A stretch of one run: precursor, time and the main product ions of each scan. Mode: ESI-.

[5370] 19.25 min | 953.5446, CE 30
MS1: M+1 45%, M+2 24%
mz,intensity
78.9594,5
97.8953,4
114.9390,4
152.9969,32
165.1078,5
165.9314,4
223.0017,21
241.0122,94
259.0222,8
259.2437,5
261.7582,4
283.2645,85
297.0381,16
303.2333,100
304.2369,5
315.0483,5
416.1335,4
419.2560,30
482.5368,4
524.7858,5
581.3087,28
599.3191,6
619.1996,4
833.0618,4
885.5554,64
886.5563,9

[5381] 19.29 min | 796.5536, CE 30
mz,intensity
71.0693,9
205.8980,8
241.1827,9
303.2331,100
321.9456,9
337.0116,9
468.9124,10
496.2318,8
607.4807,9

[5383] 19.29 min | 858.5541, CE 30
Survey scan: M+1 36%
mz,intensity
112.9867,100

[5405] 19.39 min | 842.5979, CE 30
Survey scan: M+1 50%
mz,intensity
168.0441,12
253.2175,10
267.2329,49
279.2331,100
281.2488,51
293.2489,55
295.2644,49
303.2340,12
307.2648,29

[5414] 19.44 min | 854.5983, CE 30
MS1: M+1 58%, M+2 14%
mz,intensity
168.0439,6
255.2332,100
331.2646,39

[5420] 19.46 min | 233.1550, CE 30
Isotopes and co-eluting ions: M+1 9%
mz,intensity
83.0507,2
233.1550,100

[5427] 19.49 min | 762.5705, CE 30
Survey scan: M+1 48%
mz,intensity
253.2175,100
466.3307,7

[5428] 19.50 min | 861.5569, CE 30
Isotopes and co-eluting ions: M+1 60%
mz,intensity
78.9593,16
96.8561,4
152.9969,45
223.0019,23
241.0123,100
255.2333,27
259.0215,6
279.2332,46
281.2487,80
283.2643,53
297.0384,16
307.2642,49
308.2672,5
391.2252,4
417.2420,7
419.2567,8
513.5884,4
553.2776,7
579.2968,6
581.3111,7
606.6147,4
668.2537,5
710.3571,5
861.5534,22

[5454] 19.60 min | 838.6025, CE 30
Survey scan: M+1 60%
mz,intensity
259.2433,5
283.2636,5
285.2581,5
303.2332,78
329.2490,100
466.3307,12
492.3466,12

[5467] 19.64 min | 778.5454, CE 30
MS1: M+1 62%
mz,intensity
140.0127,8
241.2178,4
255.2331,35
269.2122,14
269.2487,64
285.2586,9
295.2641,17
303.2331,36
329.2488,100
330.2523,22
331.2552,13

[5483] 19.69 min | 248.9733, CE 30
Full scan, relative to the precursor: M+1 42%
mz,intensity
103.9213,1
248.9734,100

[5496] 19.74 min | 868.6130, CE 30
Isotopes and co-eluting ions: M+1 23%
mz,intensity
69.9280,6
73.0051,4
164.9707,5
168.0443,8
267.2325,11
275.3171,6
279.2321,8
281.2489,63
295.2647,63
303.2321,9
305.2490,100
317.6627,5
319.2650,36
360.0992,6
383.3942,5
442.9864,5
491.7073,6
533.0771,6
849.7397,7

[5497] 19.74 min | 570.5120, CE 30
mz,intensity
110.1259,75
136.8208,67
255.9481,82
302.3074,76
302.3290,87
347.1979,79
391.3304,73
491.0851,100

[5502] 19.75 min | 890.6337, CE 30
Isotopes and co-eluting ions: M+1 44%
mz,intensity
79.0040,11
239.0954,14
355.2654,100
428.3674,11
474.3335,12
492.3484,15

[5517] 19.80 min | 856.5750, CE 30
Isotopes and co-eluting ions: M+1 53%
mz,intensity
112.9867,100

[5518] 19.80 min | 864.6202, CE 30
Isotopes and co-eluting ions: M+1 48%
mz,intensity
202.1169,4
285.2587,13
311.2749,19
329.2491,27
355.2647,100
356.2684,4
466.3307,21

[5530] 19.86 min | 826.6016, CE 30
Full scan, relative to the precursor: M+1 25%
mz,intensity
259.2428,9
303.2333,100
480.3472,16

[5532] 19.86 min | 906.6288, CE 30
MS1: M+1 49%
mz,intensity
68.9047,13
168.0441,7
224.0698,5
281.2490,6
285.2596,12
309.2803,61
329.2490,100
330.2523,5
357.2803,6
534.3560,7

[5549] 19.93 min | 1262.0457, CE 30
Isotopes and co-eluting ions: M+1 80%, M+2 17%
mz,intensity
259.2432,8
303.2332,100
420.2895,4
438.2995,18

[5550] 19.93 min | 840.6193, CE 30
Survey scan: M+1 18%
mz,intensity
281.2489,10
305.2490,100
306.2521,6
492.3460,6

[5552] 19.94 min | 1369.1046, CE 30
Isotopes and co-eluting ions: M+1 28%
mz,intensity
281.2487,100
282.2522,27
770.5751,4

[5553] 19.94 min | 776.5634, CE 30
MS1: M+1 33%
mz,intensity
99.9015,5
253.2174,78
281.2492,8
291.3609,4
303.2336,20
307.9604,4
329.2488,100
464.3136,5
480.3542,4
559.7423,5
691.2023,5

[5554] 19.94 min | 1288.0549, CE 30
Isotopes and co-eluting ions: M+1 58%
mz,intensity
285.2592,6
329.2489,100
330.2519,5
420.2893,6
438.2996,18
750.5496,4

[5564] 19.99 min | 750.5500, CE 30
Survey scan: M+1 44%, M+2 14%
mz,intensity
285.2591,10
329.2490,100
420.2888,9
438.2995,18

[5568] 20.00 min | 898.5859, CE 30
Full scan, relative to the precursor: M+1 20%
mz,intensity
112.9867,100
281.2488,5

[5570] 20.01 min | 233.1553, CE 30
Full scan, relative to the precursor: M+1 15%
mz,intensity
83.0508,1
233.1550,100

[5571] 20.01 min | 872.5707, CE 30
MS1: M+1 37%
mz,intensity
87.0093,6
112.9867,100

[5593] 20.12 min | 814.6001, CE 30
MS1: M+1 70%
mz,intensity
305.2489,100
466.3317,6

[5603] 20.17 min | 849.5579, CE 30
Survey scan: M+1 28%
mz,intensity
62.0292,5
77.8722,5
78.9594,20
79.9579,5
89.0251,8
112.9800,6
132.0365,5
152.9969,35
221.7767,5
223.0016,21
241.0125,100
255.2329,7
259.0224,11
267.2331,76
269.2490,47
281.2487,45
283.2643,74
295.2649,5
297.0387,11
335.2374,6
393.2729,5
419.2582,28
567.2994,15
568.0784,5
581.3083,24
600.1723,6
609.0619,6
777.8560,5
849.5551,25

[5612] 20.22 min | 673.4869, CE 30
mz,intensity
78.9594,40
152.9967,73
253.2175,31
255.2332,100
281.2487,80
283.2642,5
391.2260,6

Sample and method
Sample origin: Homo sapiens
MS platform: Thermo Q Exactive Orbitrap
Material: pancreatic cancer cells
Extract: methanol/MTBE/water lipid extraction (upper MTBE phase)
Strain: MiaPaCa-2
Sample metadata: chromatography: Reversed phase; Cadenza CD-C18 HPLC column (3.0 μm) 2.0 mm i.d. x 150 mm length (Imtakt, CD025)
Project: The effects of cystine limitation stress adaptation (CLSA) to lipidomics changes in pancreatic cancer cells
